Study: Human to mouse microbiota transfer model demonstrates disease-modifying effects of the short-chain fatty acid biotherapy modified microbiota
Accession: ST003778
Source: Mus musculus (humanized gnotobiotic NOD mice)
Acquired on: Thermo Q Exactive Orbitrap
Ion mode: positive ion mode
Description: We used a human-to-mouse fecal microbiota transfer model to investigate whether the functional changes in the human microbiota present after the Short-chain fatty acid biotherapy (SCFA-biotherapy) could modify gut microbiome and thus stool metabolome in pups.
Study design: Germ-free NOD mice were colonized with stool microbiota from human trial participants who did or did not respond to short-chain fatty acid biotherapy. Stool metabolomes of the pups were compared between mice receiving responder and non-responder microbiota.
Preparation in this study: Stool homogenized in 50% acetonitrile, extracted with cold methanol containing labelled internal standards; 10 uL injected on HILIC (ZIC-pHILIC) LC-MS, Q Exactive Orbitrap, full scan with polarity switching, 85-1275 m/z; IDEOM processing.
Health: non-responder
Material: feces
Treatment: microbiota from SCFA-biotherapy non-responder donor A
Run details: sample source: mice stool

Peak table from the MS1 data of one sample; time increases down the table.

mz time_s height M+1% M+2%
115.087 1287 1.2e6 - -
327.203 1289 2.3e6 18 -
237.124 1289 1.3e6 - -
198.133 1289 1.1e6 - -
330.155 1290 2.3e6 - -
282.156 1290 1.3e6 - -
390.189 1291 2.0e6 - -
311.141 1292 2.2e6 23 -
141.114 1292 1.6e6 - -
325.140 1292 1.4e6 - -
328.155 1292 1.1e6 - -
150.092 1292 9.9e5 - -
139.018 1293 4.0e6 - -
345.166 1293 3.6e6 17 -
406.133 1293 2.1e6 - -
377.192 1293 1.7e6 - -
387.176 1293 1.6e6 - -
166.090 1293 1.0e6 - -
329.152 1294 4.6e6 - -
454.204 1294 2.2e6 - -
363.153 1294 1.5e6 - -
419.214 1294 1.1e6 - -
393.188 1295 2.6e6 - -
361.168 1295 2.2e6 21 -
303.213 1295 1.9e6 - -
238.136 1295 1.7e6 35 -
303.184 1295 1.3e6 - -
303.108 1295 1.0e6 - -
303.119 1296 2.2e6 - -
448.209 1298 1.3e6 - -
303.098 1298 1.2e6 - -
164.129 1299 3.6e6 10 -
408.132 1299 1.7e6 - -
167.118 1299 1.6e6 - -
280.129 1299 1.2e6 - -
303.089 1299 1.2e6 - -
286.140 1299 1.0e6 - -
343.199 1299 3.8e6 - -
252.135 1299 2.5e6 - -
192.616 1299 1.3e6 - -
273.157 1299 1.1e6 - -
162.076 1300 3.8e6 10 -
423.198 1301 4.3e6 22 -
511.215 1301 1.2e6 27 -
434.166 1301 1.0e6 - -
122.081 1302 3.1e6 - -
266.124 1302 1.4e6 - -
409.182 1302 1.2e6 - -
260.150 1303 2.8e6 - -
130.087 1303 2.8e6 - -
211.145 1303 2.1e6 - -
274.140 1304 4.3e6 - -
254.150 1304 2.7e6 - -
144.102 1304 9.9e5 - -
181.134 1305 2.3e6 - -
270.134 1305 1.9e6 - -
180.102 1306 1.0e6 - -
117.102 1307 1.9e6 - -
249.124 1309 1.1e6 - -
276.156 1310 5.1e6 - -
152.092 1310 2.5e6 - -
432.149 1310 1.0e6 - -
354.182 1311 3.1e6 - -
318.154 1311 1.2e6 - -
135.092 1312 1.9e6 - -
453.135 1312 1.6e6 - -
214.108 1313 2.9e6 - -
351.166 1316 1.6e6 - -
154.087 1316 1.2e6 - -
313.139 1316 1.0e6 27 -
327.136 1319 1.6e6 26 -
206.139 1319 1.3e6 - -
97.991 1319 5.1e6 - -
332.171 1319 1.1e6 - -
345.147 1322 3.0e6 - -
189.135 1323 2.5e6 - -
422.128 1323 2.1e6 - -
271.129 1323 1.7e6 15 -
159.113 1323 1.3e6 - -
439.193 1324 4.5e6 20 -
319.111 1324 1.7e6 - -
302.160 1324 1.0e6 - -
244.118 1324 1.0e6 - -
379.176 1326 2.6e6 - -
337.172 1327 2.0e6 22 -
275.172 1328 1.8e6 - -
303.082 1328 1.2e6 - -
216.124 1329 1.0e6 - -
169.095 1331 4.4e6 6 -
147.125 1331 1.3e6 - -
129.103 1333 3.8e6 9 -
358.201 1333 3.3e6 - -
191.103 1333 3.0e6 8 -
155.127 1333 2.4e6 - -
226.087 1334 1.5e6 - -
148.110 1334 1.1e6 - -
247.129 1335 3.9e6 12 -
241.119 1341 2.0e6 15 -
201.124 1342 2.4e6 11 -
304.150 1342 1.2e6 - -
348.166 1345 1.0e6 - -
187.156 1362 2.8e6 - -
165.103 1372 1.2e6 14 -
292.151 1388 5.1e6 11 -
146.129 1388 1.7e6 - -
235.108 1388 1.6e6 - -
175.099 1400 1.4e6 - -
175.145 1401 2.1e6 - -
175.090 1401 1.4e6 - -
97.991 1406 5.1e6 - -
175.094 1406 4.1e6 - -
175.149 1406 3.2e6 - -
175.140 1406 2.1e6 - -
158.093 1406 1.9e6 - -
197.101 1407 2.1e6 - -
176.116 1409 5.0e6 - -
219.109 1409 4.9e6 - -
288.094 1409 3.3e6 - -
349.231 1409 1.5e6 19 -
130.098 1410 1.8e6 7 -
175.107 1410 3.8e6 - -
116.071 1410 1.7e6 10 -
386.207 1411 4.1e6 20 5
175.095 1412 2.0e6 - -
175.104 1413 3.5e6 5 -
175.132 1413 2.6e6 - -
175.144 1416 1.8e6 - -
232.130 1418 2.2e6 - -
115.087 1441 2.2e6 - -
310.161 1458 1.4e6 - -
202.119 1475 1.7e6 - -
244.141 1538 1.1e6 11 -
212.087 1553 1.1e6 - -
97.991 1588 5.1e6 - -
172.109 1597 9.9e5 - -
214.130 1619 1.2e6 8 -
250.052 1620 1.0e6 - -
234.078 1624 4.5e6 8 4
317.173 1625 3.3e6 19 -
140.997 1626 9.7e5 - -
165.055 1627 2.9e6 11 -
183.066 1627 2.5e6 9 -
161.097 1627 2.2e6 14 -
294.207 1627 1.7e6 17 -
221.118 1627 1.5e6 16 -
277.180 1627 1.4e6 20 -
312.217 1627 1.4e6 - -
104.071 1627 1.2e6 - -
196.955 1628 1.7e6 - -
203.107 1628 1.2e6 15 -
296.223 1629 1.4e6 18 -
102.091 1630 1.7e6 - -
274.932 1630 1.2e6 - -
171.113 1631 2.9e6 9 -
349.265 1639 1.5e6 - -
194.118 1640 2.1e6 - -
462.350 1642 1.1e6 - -
343.295 1643 1.1e6 - -
223.097 1643 3.8e6 - -
304.249 1643 1.2e6 31 -
100.076 1643 9.7e5 - -
279.159 1645 4.3e6 - -
240.132 1645 1.7e6 - -
192.139 1645 1.4e6 - -
254.175 1645 1.3e6 - -
197.129 1645 1.1e6 - -
199.170 1645 1.1e6 - -
149.024 1646 5.1e6 - -
400.245 1646 4.6e6 - -
360.181 1646 2.8e6 21 -
234.185 1646 1.6e6 - -
272.259 1646 1.2e6 - -
343.154 1647 2.5e6 26 -
209.165 1647 2.0e6 - -
238.181 1647 1.9e6 - -
212.165 1647 1.1e6 - -
275.176 1647 1.1e6 - -
177.055 1648 3.6e6 - -
144.139 1648 3.4e6 8 -
383.218 1648 3.1e6 - -
238.145 1648 1.6e6 - -
253.192 1648 1.5e6 - -
256.155 1648 1.4e6 - -
295.238 1648 1.0e6 - -
228.196 1649 4.9e6 - -
158.154 1649 4.8e6 16 -
497.338 1649 4.6e6 34 -
697.541 1649 4.1e6 - -
278.213 1649 3.6e6 - -
475.326 1649 2.5e6 - -
220.134 1649 2.2e6 - -
393.312 1649 1.4e6 - -
155.118 1649 1.3e6 - -
405.199 1649 1.3e6 - -
401.248 1649 1.2e6 - -
215.176 1649 1.1e6 - -
164.079 1649 1.1e6 - -
342.266 1649 1.1e6 - -
222.149 1650 3.3e6 20 -
172.134 1650 2.4e6 - -
